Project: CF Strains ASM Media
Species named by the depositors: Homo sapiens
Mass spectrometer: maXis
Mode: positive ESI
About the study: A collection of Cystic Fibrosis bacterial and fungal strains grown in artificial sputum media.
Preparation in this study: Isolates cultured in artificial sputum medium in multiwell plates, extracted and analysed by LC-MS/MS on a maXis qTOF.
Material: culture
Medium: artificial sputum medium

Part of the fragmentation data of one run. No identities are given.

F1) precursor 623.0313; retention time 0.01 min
(263.0950, 18)
(289.9433, 25)
(415.9734, 21)
(455.9832, 28)
(457.9764, 21)
(477.9866, 25)
(540.0049, 72)
(541.0062, 17)
(558.0195, 45)
(623.0327, 100)

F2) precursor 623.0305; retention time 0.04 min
(290.9244, 20)
(330.9968, 16)
(373.9646, 18)
(393.9736, 33)
(455.9866, 16)
(477.9868, 56)
(540.0051, 98)
(541.0032, 18)
(558.0132, 24)
(623.0298, 100)

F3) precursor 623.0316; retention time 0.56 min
(292.9240, 18)
(395.9675, 21)
(413.9771, 31)
(415.9727, 38)
(455.9852, 41)
(475.9942, 31)
(477.9876, 30)
(540.0048, 100)
(558.0138, 21)
(623.0347, 85)

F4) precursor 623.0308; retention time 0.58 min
(328.0594, 18)
(331.9461, 44)
(351.9569, 21)
(455.9903, 36)
(475.9942, 16)
(477.9837, 43)
(478.9819, 25)
(540.0075, 75)
(558.0100, 30)
(623.0349, 100)

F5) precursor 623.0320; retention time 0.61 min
(164.1646, 19)
(393.9680, 26)
(413.9771, 37)
(475.9933, 25)
(476.9914, 19)
(477.9834, 48)
(540.0058, 100)
(541.0043, 33)
(558.0145, 38)
(623.0341, 72)

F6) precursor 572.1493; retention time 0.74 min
(81.0341, 12)
(112.0526, 16)
(120.0848, 10)
(152.0566, 100)
(199.1013, 10)
(200.1208, 9)
(247.0688, 12)
(329.1770, 9)
(345.0488, 12)
(406.0565, 9)

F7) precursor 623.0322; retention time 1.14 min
(289.9436, 22)
(291.9486, 26)
(393.9703, 25)
(413.9737, 30)
(455.9854, 40)
(457.9843, 20)
(477.9884, 46)
(540.0051, 79)
(558.0194, 41)
(623.0330, 100)

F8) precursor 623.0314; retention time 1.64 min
(373.9626, 23)
(393.9713, 13)
(455.9861, 22)
(475.9989, 17)
(477.9824, 40)
(540.0080, 57)
(541.0206, 19)
(558.0132, 30)
(559.0281, 15)
(623.0287, 100)

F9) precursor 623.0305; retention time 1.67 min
(331.9528, 21)
(393.9675, 29)
(413.9745, 23)
(414.9608, 24)
(415.9665, 36)
(475.9922, 31)
(477.9824, 33)
(540.0038, 100)
(541.0094, 21)
(623.0328, 80)

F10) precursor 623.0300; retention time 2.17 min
(331.9557, 44)
(351.9615, 35)
(373.9622, 28)
(393.9740, 39)
(455.9874, 44)
(477.9867, 94)
(540.0046, 100)
(541.0096, 50)
(558.0196, 37)
(623.0356, 81)

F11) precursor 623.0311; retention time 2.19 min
(292.9340, 24)
(331.9478, 35)
(393.9730, 23)
(413.9763, 24)
(415.9650, 18)
(475.9939, 34)
(477.9908, 52)
(540.0077, 100)
(558.0164, 36)
(623.0317, 98)

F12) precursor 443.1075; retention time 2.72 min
(127.0512, 19)
(135.0283, 14)
(136.0633, 47)
(137.0617, 21)
(152.0573, 100)
(153.0606, 19)
(189.0879, 15)
(191.9689, 16)
(216.0859, 39)
(436.1933, 15)

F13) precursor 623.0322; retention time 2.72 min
(136.0616, 36)
(290.9452, 23)
(393.9689, 45)
(415.9711, 61)
(455.9904, 47)
(475.9940, 43)
(477.9848, 37)
(540.0095, 78)
(558.0113, 44)
(623.0319, 100)

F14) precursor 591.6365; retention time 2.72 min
(112.0516, 15)
(136.0618, 100)
(137.0650, 24)
(174.0379, 14)
(187.1059, 14)
(216.0908, 39)
(313.2071, 16)
(327.0272, 16)
(548.0129, 15)
(567.2869, 15)

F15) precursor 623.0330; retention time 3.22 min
(249.9223, 16)
(393.9708, 44)
(427.2312, 18)
(455.9896, 37)
(477.9900, 44)
(478.9937, 18)
(540.0023, 95)
(541.0023, 24)
(558.0171, 21)
(623.0299, 100)

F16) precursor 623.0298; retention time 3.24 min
(173.0952, 19)
(247.9369, 27)
(352.9435, 24)
(393.9684, 23)
(455.9737, 20)
(475.9890, 23)
(477.9872, 36)
(540.0063, 100)
(558.0182, 24)
(623.0267, 69)

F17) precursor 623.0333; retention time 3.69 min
(320.1229, 35)
(331.9535, 27)
(393.9695, 28)
(405.2121, 28)
(457.9843, 50)
(475.9988, 45)
(478.9816, 36)
(540.0035, 100)
(558.0143, 36)
(623.0319, 98)

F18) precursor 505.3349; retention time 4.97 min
(118.0848, 11)
(131.0027, 16)
(147.0755, 14)
(171.0989, 13)
(178.1372, 12)
(235.9900, 15)
(270.0503, 15)
(296.9869, 13)
(397.1573, 14)
(505.3336, 100)

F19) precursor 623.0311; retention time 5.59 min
(261.1448, 13)
(329.9491, 14)
(331.9525, 25)
(393.9734, 35)
(477.9872, 19)
(489.1353, 14)
(540.0082, 100)
(558.0139, 17)
(621.4202, 98)
(623.0311, 62)

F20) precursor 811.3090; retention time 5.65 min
(105.0556, 4)
(184.0721, 3)
(409.1652, 6)
(410.1747, 5)
(425.1363, 100)
(425.2312, 4)
(426.1394, 31)
(427.1375, 21)
(428.1376, 5)
(570.1984, 3)

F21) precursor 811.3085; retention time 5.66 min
(179.1069, 5)
(247.1458, 4)
(284.2260, 4)
(409.1591, 7)
(410.1650, 6)
(423.2101, 4)
(424.0406, 5)
(425.1367, 100)
(426.1407, 46)
(427.1401, 19)

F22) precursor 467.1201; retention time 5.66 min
(123.0458, 10)
(171.0458, 10)
(250.1486, 9)
(264.9752, 10)
(267.0502, 11)
(288.0896, 13)
(293.0265, 13)
(298.0843, 10)
(343.1684, 11)
(409.1617, 100)

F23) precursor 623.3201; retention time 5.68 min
(393.9664, 6)
(409.1624, 100)
(410.1663, 22)
(411.1673, 6)
(413.9741, 7)
(457.9835, 6)
(477.9850, 5)
(540.0026, 18)
(541.0115, 5)
(621.4192, 6)

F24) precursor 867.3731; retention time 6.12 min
(149.1802, 5)
(437.1985, 14)
(438.1974, 5)
(453.1675, 100)
(453.2865, 5)
(454.1728, 39)
(455.1701, 16)
(457.0159, 6)
(600.8743, 5)
(699.3647, 5)

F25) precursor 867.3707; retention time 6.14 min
(259.1349, 5)
(282.8601, 6)
(291.3003, 5)
(387.3073, 5)
(398.0966, 5)
(437.1925, 7)
(452.9792, 6)
(453.1680, 100)
(454.1697, 25)
(455.1701, 11)

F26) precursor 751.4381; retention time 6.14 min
(164.9218, 5)
(260.9554, 6)
(337.2306, 13)
(400.2133, 5)
(437.1932, 100)
(438.1964, 44)
(439.1960, 7)
(668.9703, 5)
(674.9941, 5)
(749.4186, 5)

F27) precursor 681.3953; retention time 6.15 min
(367.1174, 9)
(437.1931, 100)
(438.1961, 42)
(438.9712, 9)
(439.1997, 12)
(439.2545, 7)
(467.2701, 9)
(470.2397, 9)
(487.1284, 8)
(678.4349, 9)

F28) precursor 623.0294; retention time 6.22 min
(239.0934, 23)
(277.1396, 24)
(351.9556, 23)
(355.9449, 26)
(387.1507, 26)
(393.9729, 29)
(478.9815, 25)
(540.0062, 100)
(620.8498, 25)
(623.0316, 70)

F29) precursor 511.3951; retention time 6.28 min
(125.0248, 10)
(184.0728, 16)
(221.1160, 8)
(222.9435, 8)
(263.1613, 16)
(267.1925, 100)
(268.1984, 18)
(337.2283, 8)
(378.0715, 9)
(477.0373, 9)

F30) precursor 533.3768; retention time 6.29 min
(123.1118, 9)
(134.9936, 10)
(150.9382, 9)
(241.1509, 9)
(267.2014, 13)
(287.0745, 10)
(289.1739, 100)
(289.2188, 9)
(290.1750, 26)
(405.1513, 9)

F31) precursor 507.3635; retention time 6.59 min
(121.0671, 11)
(121.8557, 9)
(263.1726, 9)
(265.1779, 100)
(266.1797, 19)
(269.2056, 9)
(306.2004, 9)
(371.1749, 10)
(444.9849, 12)
(449.2044, 45)

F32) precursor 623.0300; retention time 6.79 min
(116.0695, 32)
(144.0083, 31)
(145.9975, 29)
(183.1358, 30)
(313.1688, 31)
(475.9940, 39)
(477.9891, 33)
(540.0020, 83)
(558.0127, 41)
(623.0298, 100)

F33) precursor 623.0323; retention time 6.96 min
(123.9957, 31)
(167.0757, 32)
(341.2990, 40)
(371.9549, 41)
(393.9658, 42)
(475.9878, 43)
(478.9976, 35)
(540.0034, 100)
(558.0195, 48)
(623.0293, 94)

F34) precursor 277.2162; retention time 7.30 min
(93.0329, 11)
(119.9956, 12)
(121.0268, 18)
(132.9529, 8)
(140.0074, 13)
(149.0237, 100)
(176.1001, 14)
(202.0546, 11)
(202.0885, 9)
(209.1229, 11)

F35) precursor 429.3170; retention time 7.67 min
(119.0849, 11)
(120.0826, 12)
(130.0656, 14)
(275.1439, 10)
(327.0705, 11)
(350.2897, 11)
(354.2183, 11)
(368.2266, 12)
(408.3831, 12)
(429.3200, 100)

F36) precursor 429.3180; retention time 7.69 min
(135.0468, 8)
(228.0990, 9)
(257.1385, 9)
(292.9922, 8)
(321.2155, 15)
(324.3229, 7)
(355.1928, 9)
(394.2467, 8)
(427.4898, 8)
(429.3186, 100)

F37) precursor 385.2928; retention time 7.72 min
(127.0535, 12)
(129.0531, 12)
(165.0367, 11)
(187.1549, 15)
(250.9540, 12)
(255.1660, 15)
(310.3152, 11)
(324.3255, 27)
(383.2144, 12)
(385.2902, 100)

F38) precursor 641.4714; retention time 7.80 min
(44.9749, 9)
(179.1229, 7)
(321.2391, 16)
(341.2709, 8)
(343.2223, 100)
(344.2264, 28)
(344.2690, 7)
(345.2391, 9)
(351.2393, 7)
(605.5518, 8)

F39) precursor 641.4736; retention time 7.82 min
(125.0917, 11)
(127.1321, 11)
(257.1898, 11)
(321.2433, 14)
(341.2195, 12)
(343.2220, 100)
(344.2249, 27)
(345.2455, 21)
(350.2714, 10)
(510.3089, 12)

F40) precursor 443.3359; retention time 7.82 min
(151.0718, 17)
(181.1211, 15)
(208.1295, 16)
(227.1486, 15)
(233.1739, 15)
(249.2346, 16)
(280.2587, 16)
(284.2689, 16)
(340.3143, 22)
(443.3336, 100)

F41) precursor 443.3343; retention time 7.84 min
(97.0677, 12)
(135.0816, 10)
(162.1309, 11)
(184.0786, 11)
(218.9756, 11)
(223.7936, 11)
(286.2774, 10)
(304.9115, 11)
(340.3216, 16)
(443.3368, 100)

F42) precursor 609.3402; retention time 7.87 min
(86.0998, 17)
(109.0973, 15)
(137.0921, 15)
(189.0389, 16)
(246.8615, 15)
(288.1976, 18)
(391.2216, 15)
(463.1813, 16)
(467.3536, 15)
(609.3370, 100)

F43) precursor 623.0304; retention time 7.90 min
(184.0725, 59)
(321.2391, 48)
(322.2483, 52)
(323.2487, 26)
(331.9578, 27)
(483.3582, 37)
(540.0021, 100)
(541.0071, 25)
(619.3778, 31)
(623.0250, 73)

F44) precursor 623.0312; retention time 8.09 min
(264.2701, 34)
(274.9394, 26)
(297.2437, 25)
(355.0979, 30)
(394.0297, 36)
(403.1056, 26)
(477.9948, 38)
(540.0071, 100)
(558.0092, 81)
(623.0369, 78)

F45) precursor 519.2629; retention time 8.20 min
(122.0225, 15)
(219.1724, 14)
(242.3006, 14)
(246.1776, 14)
(255.0769, 17)
(263.0434, 15)
(273.1852, 13)
(369.4518, 12)
(454.3465, 13)
(519.2615, 100)

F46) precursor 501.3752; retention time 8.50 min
(111.0828, 11)
(133.1019, 9)
(164.0881, 9)
(173.0612, 9)
(233.0310, 11)
(239.0596, 9)
(329.1047, 9)
(368.1807, 9)
(400.2371, 9)
(501.3759, 100)

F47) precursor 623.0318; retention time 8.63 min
(115.0778, 29)
(149.1389, 25)
(202.8295, 26)
(215.1651, 28)
(237.2191, 31)
(264.2693, 25)
(269.1396, 28)
(429.9717, 31)
(540.0006, 25)
(623.0327, 100)

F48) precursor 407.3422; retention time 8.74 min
(124.9999, 11)
(147.1236, 13)
(182.0907, 14)
(184.0708, 32)
(195.0938, 17)
(264.2671, 11)
(265.2765, 11)
(297.1616, 13)
(351.2018, 14)
(407.3401, 100)

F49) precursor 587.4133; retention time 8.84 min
(108.0842, 15)
(109.1055, 16)
(137.1035, 16)
(190.1362, 14)
(254.9659, 14)
(260.0761, 13)
(281.1408, 16)
(302.2096, 15)
(530.3309, 20)
(587.4124, 100)

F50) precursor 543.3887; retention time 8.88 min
(163.0787, 12)
(163.1117, 12)
(213.8142, 13)
(256.2762, 14)
(287.1500, 12)
(301.1393, 12)
(313.1754, 12)
(344.7347, 11)
(522.5286, 26)
(543.3906, 100)

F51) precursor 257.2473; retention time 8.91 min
(132.0442, 13)
(147.0664, 25)
(159.0773, 11)
(174.0508, 10)
(175.0625, 100)
(186.0518, 28)
(187.0586, 10)
(188.0708, 23)
(189.0958, 11)
(218.1345, 10)

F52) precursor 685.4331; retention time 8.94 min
(184.0734, 14)
(300.1672, 14)
(301.2047, 21)
(343.2246, 16)
(363.1742, 15)
(370.1550, 17)
(441.2060, 18)
(497.2730, 18)
(641.4388, 14)
(685.4340, 100)

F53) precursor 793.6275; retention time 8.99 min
(184.0739, 33)
(185.0748, 16)
(220.1651, 18)
(221.1759, 61)
(236.1621, 63)
(250.1785, 100)
(251.1807, 21)
(266.1718, 33)
(362.3067, 16)
(406.3282, 16)

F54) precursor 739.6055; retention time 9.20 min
(164.0077, 7)
(184.0710, 5)
(381.2959, 100)
(382.3015, 36)
(383.2987, 7)
(384.2932, 6)
(385.2349, 11)
(575.5140, 4)
(601.5212, 4)
(683.4789, 4)

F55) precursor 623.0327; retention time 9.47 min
(217.2696, 20)
(264.2693, 45)
(269.9881, 20)
(282.2786, 38)
(413.9736, 28)
(477.9870, 24)
(538.7045, 25)
(540.0034, 100)
(619.3588, 25)
(623.0369, 21)

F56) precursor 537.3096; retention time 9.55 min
(85.0644, 2)
(184.0755, 2)
(187.0542, 2)
(266.2832, 2)
(281.2910, 2)
(282.2801, 5)
(283.2830, 2)
(357.9277, 2)
(463.3051, 3)
(537.3091, 100)

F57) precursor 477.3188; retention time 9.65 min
(153.0546, 22)
(177.0828, 14)
(279.0585, 14)
(311.2915, 37)
(353.1193, 14)
(360.1800, 14)
(365.1937, 30)
(366.1996, 21)
(403.3613, 12)
(477.3182, 100)

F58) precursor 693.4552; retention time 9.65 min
(264.2605, 16)
(303.2155, 15)
(437.2131, 22)
(505.3546, 22)
(550.4836, 19)
(552.5182, 20)
(691.4480, 25)
(691.5170, 28)
(691.5294, 25)
(693.4554, 100)

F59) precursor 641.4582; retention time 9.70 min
(280.1561, 48)
(281.1505, 32)
(296.1520, 23)
(298.1614, 45)
(311.2888, 23)
(317.1815, 32)
(335.1929, 27)
(477.3199, 100)
(478.3221, 25)
(586.4045, 23)

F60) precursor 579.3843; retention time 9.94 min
(138.0922, 14)
(157.1877, 15)
(173.1512, 14)
(203.1295, 17)
(242.2825, 24)
(341.4174, 16)
(576.4041, 23)
(576.5443, 16)
(577.3743, 23)
(579.3878, 100)

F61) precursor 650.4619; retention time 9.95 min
(177.1196, 34)
(264.2665, 43)
(281.1366, 23)
(282.2809, 44)
(364.2130, 21)
(632.6415, 20)
(647.4167, 100)
(647.4888, 24)
(648.4199, 42)
(650.4619, 63)

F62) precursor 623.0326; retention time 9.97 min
(264.2698, 72)
(265.2732, 32)
(415.9763, 34)
(457.9844, 59)
(477.9860, 32)
(540.0052, 61)
(558.0199, 45)
(619.5835, 44)
(621.4388, 31)
(623.0317, 100)

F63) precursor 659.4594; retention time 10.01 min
(223.1494, 25)
(264.2692, 21)
(333.1394, 25)
(381.2894, 31)
(488.3131, 28)
(547.3378, 20)
(599.4379, 36)
(600.4388, 25)
(607.3943, 26)
(659.4568, 100)

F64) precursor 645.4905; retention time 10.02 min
(86.0942, 14)
(141.1668, 16)
(157.1238, 17)
(181.0833, 14)
(264.2741, 17)
(281.1358, 14)
(538.3396, 16)
(643.5231, 26)
(643.5952, 15)
(645.4899, 100)

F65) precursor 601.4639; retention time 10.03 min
(125.0692, 8)
(183.2026, 8)
(260.1656, 10)
(263.2302, 9)
(304.1545, 8)
(333.1810, 8)
(381.2706, 8)
(421.2562, 8)
(563.3068, 8)
(601.4641, 100)

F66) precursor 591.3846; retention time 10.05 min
(149.0601, 31)
(175.0392, 34)
(193.0514, 54)
(211.0580, 55)
(213.0747, 48)
(310.3111, 100)
(479.2586, 45)
(480.2641, 30)
(531.3641, 32)
(591.3860, 100)

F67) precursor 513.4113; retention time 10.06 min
(109.1012, 5)
(111.1224, 6)
(195.0213, 5)
(255.2513, 4)
(283.2736, 6)
(336.8206, 4)
(403.2446, 4)
(469.3584, 7)
(511.2734, 5)
(513.4122, 100)

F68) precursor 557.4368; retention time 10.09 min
(177.1114, 7)
(265.2690, 8)
(280.2644, 7)
(446.2594, 8)
(456.2672, 7)
(461.3297, 7)
(488.3565, 9)
(515.3163, 9)
(555.5533, 8)
(557.4407, 100)

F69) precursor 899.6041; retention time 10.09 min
(115.0733, 5)
(138.1387, 5)
(200.1231, 6)
(219.1720, 22)
(322.2345, 5)
(397.1760, 5)
(533.2178, 6)
(681.4301, 5)
(815.5615, 6)
(899.6006, 100)

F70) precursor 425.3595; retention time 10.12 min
(86.0942, 4)
(123.1206, 3)
(200.1993, 3)
(215.9237, 3)
(215.9880, 3)
(267.1602, 3)
(269.3057, 4)
(275.1172, 3)
(341.0867, 4)
(425.3586, 100)

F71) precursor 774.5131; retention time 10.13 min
(163.1523, 15)
(184.0728, 51)
(186.1282, 13)
(194.9983, 13)
(216.1458, 13)
(221.1367, 12)
(334.1686, 34)
(676.6189, 14)
(714.4977, 17)
(774.5117, 100)

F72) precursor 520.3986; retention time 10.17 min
(190.1199, 18)
(191.1078, 29)
(232.1356, 31)
(250.1420, 100)
(278.1347, 39)
(296.1474, 29)
(296.3432, 20)
(408.2685, 25)
(408.3076, 17)
(520.4029, 57)

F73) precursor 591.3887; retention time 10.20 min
(149.0641, 21)
(211.0588, 24)
(213.0747, 26)
(310.3117, 50)
(418.2382, 21)
(419.2409, 24)
(479.2566, 23)
(531.3615, 35)
(533.3785, 21)
(591.3873, 100)

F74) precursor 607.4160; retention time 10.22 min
(177.1620, 7)
(214.1632, 7)
(225.0739, 10)
(279.1114, 7)
(281.3076, 7)
(322.1617, 9)
(479.8812, 7)
(495.2753, 10)
(605.4047, 11)
(607.4183, 100)

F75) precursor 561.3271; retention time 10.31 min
(281.2983, 16)
(282.2783, 100)
(299.3083, 25)
(309.3304, 9)
(310.3092, 49)
(327.3386, 19)
(448.2684, 9)
(516.3265, 8)
(559.3855, 19)
(561.3273, 31)

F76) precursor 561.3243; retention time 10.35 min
(282.2787, 91)
(299.3047, 25)
(307.1097, 25)
(310.3109, 100)
(363.1718, 56)
(364.1794, 25)
(419.2328, 22)
(559.3819, 27)
(559.5130, 48)
(561.3193, 37)

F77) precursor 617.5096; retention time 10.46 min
(192.9450, 36)
(264.2651, 36)
(333.1956, 40)
(339.1180, 38)
(540.0109, 70)
(558.0288, 36)
(559.5122, 100)
(615.4518, 65)
(615.5807, 54)
(617.5147, 72)

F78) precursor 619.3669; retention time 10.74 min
(264.2676, 84)
(265.2703, 37)
(269.9335, 27)
(457.9743, 25)
(540.0026, 38)
(581.4400, 28)
(616.4915, 25)
(617.4444, 26)
(617.5098, 32)
(619.3611, 100)

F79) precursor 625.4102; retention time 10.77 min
(152.0882, 16)
(239.0563, 18)
(264.2644, 27)
(335.2180, 100)
(336.2225, 28)
(385.2032, 29)
(386.2029, 17)
(540.0073, 17)
(622.0240, 67)
(623.0286, 22)

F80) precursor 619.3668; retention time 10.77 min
(125.9968, 26)
(226.2472, 26)
(243.1026, 27)
(264.2658, 68)
(324.9238, 27)
(455.9790, 39)
(540.0037, 55)
(615.5806, 34)
(616.5704, 27)
(619.3654, 100)

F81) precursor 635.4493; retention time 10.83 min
(232.2061, 8)
(244.0302, 8)
(252.2686, 17)
(264.2692, 35)
(318.7580, 7)
(521.3053, 8)
(523.3235, 25)
(600.6007, 8)
(633.4343, 52)
(635.4502, 100)

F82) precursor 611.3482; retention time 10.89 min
(237.0934, 10)
(263.2034, 13)
(313.1794, 100)
(314.1857, 36)
(482.3969, 10)
(553.3878, 92)
(554.3948, 39)
(555.3884, 14)
(608.4745, 11)
(609.3432, 17)

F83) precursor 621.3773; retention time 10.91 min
(263.1941, 18)
(264.2715, 19)
(313.1804, 100)
(314.1841, 24)
(315.1785, 15)
(539.9976, 36)
(553.3884, 80)
(554.3928, 32)
(573.3600, 16)
(619.3641, 42)

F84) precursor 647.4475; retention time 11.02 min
(193.0494, 19)
(211.0605, 67)
(229.0692, 25)
(262.2502, 20)
(264.1183, 17)
(264.2684, 81)
(282.2792, 16)
(322.1690, 16)
(587.4272, 18)
(647.4448, 100)

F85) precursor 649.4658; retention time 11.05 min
(121.0999, 18)
(128.1493, 15)
(211.0609, 16)
(264.2678, 83)
(265.2725, 21)
(363.1783, 31)
(535.3224, 35)
(536.3159, 19)
(647.4448, 97)
(649.4612, 100)

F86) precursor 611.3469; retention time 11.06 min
(127.1137, 15)
(216.1659, 16)
(310.3353, 12)
(313.1794, 100)
(314.1846, 21)
(553.3843, 64)
(554.3915, 24)
(556.3687, 13)
(573.4811, 13)
(609.3381, 40)

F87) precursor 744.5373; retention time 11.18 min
(308.1478, 9)
(572.3914, 9)
(615.4975, 14)
(616.5042, 11)
(632.4133, 12)
(633.4179, 8)
(684.5255, 9)
(685.5122, 8)
(742.5224, 9)
(744.5359, 100)

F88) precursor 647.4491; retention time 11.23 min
(211.0614, 43)
(213.0757, 18)
(252.2659, 20)
(264.2691, 47)
(363.1704, 18)
(475.3011, 20)
(535.3207, 41)
(537.3328, 19)
(645.4285, 24)
(647.4434, 100)

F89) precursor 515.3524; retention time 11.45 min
(209.1192, 14)
(221.2070, 12)
(226.9529, 12)
(284.2918, 14)
(363.7986, 13)
(381.7941, 14)
(468.9991, 13)
(469.3130, 17)
(512.5049, 22)
(515.3560, 100)

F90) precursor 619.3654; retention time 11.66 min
(163.1120, 12)
(167.1068, 14)
(228.1144, 15)
(264.2675, 12)
(293.3024, 14)
(311.2933, 12)
(491.3544, 12)
(594.8917, 13)
(617.5022, 15)
(619.3662, 100)

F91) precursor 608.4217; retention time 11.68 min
(86.9097, 12)
(125.1363, 10)
(242.2857, 10)
(311.2934, 9)
(324.0617, 10)
(371.3387, 8)
(400.9819, 9)
(453.7630, 10)
(588.4079, 11)
(608.4209, 100)

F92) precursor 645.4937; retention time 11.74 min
(166.1856, 12)
(177.0513, 10)
(190.9022, 9)
(264.2867, 9)
(537.8293, 12)
(582.4536, 9)
(599.6577, 9)
(608.4200, 100)
(608.5645, 12)
(642.4578, 10)

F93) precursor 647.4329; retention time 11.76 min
(107.0908, 10)
(115.0846, 10)
(264.2704, 9)
(474.3120, 11)
(608.4211, 100)
(609.4221, 31)
(610.4307, 10)
(644.5047, 9)
(644.6340, 9)
(647.4362, 21)

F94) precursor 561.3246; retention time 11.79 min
(358.6660, 16)
(475.2773, 13)
(507.2467, 16)
(515.3095, 24)
(529.8605, 14)
(545.8201, 15)
(559.3830, 37)
(559.5186, 56)
(559.5840, 14)
(561.3260, 100)

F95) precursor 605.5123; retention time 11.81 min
(105.0005, 28)
(121.0645, 27)
(215.1127, 24)
(307.1612, 22)
(340.9586, 22)
(474.3248, 23)
(603.4046, 100)
(603.5267, 29)
(603.5452, 21)
(605.5120, 21)

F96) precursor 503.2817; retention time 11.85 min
(121.0584, 12)
(151.8654, 12)
(182.9529, 13)
(387.1667, 13)
(397.3119, 13)
(399.2348, 16)
(445.2619, 15)
(457.2745, 30)
(458.2811, 20)
(503.2783, 100)

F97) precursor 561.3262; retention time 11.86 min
(241.0988, 16)
(313.1969, 12)
(327.3440, 18)
(330.8347, 12)
(353.2315, 13)
(515.3151, 34)
(556.7363, 14)
(559.3826, 81)
(559.5156, 31)
(561.3218, 100)

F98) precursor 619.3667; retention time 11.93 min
(109.1018, 36)
(264.2733, 36)
(309.2795, 31)
(413.9899, 32)
(477.9833, 34)
(540.0040, 31)
(558.0258, 57)
(559.0272, 35)
(574.3630, 34)
(619.3663, 100)

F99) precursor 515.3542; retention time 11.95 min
(82.9454, 12)
(176.0839, 18)
(179.1836, 12)
(201.1707, 13)
(284.2990, 12)
(313.2313, 13)
(323.2274, 13)
(453.7699, 13)
(513.5098, 13)
(515.3521, 100)

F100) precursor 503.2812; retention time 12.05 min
(205.1118, 11)
(249.8151, 11)
(399.2328, 13)
(400.2390, 13)
(457.2778, 14)
(460.2721, 10)
(487.7994, 11)
(500.5567, 12)
(501.3791, 11)
(503.2815, 100)
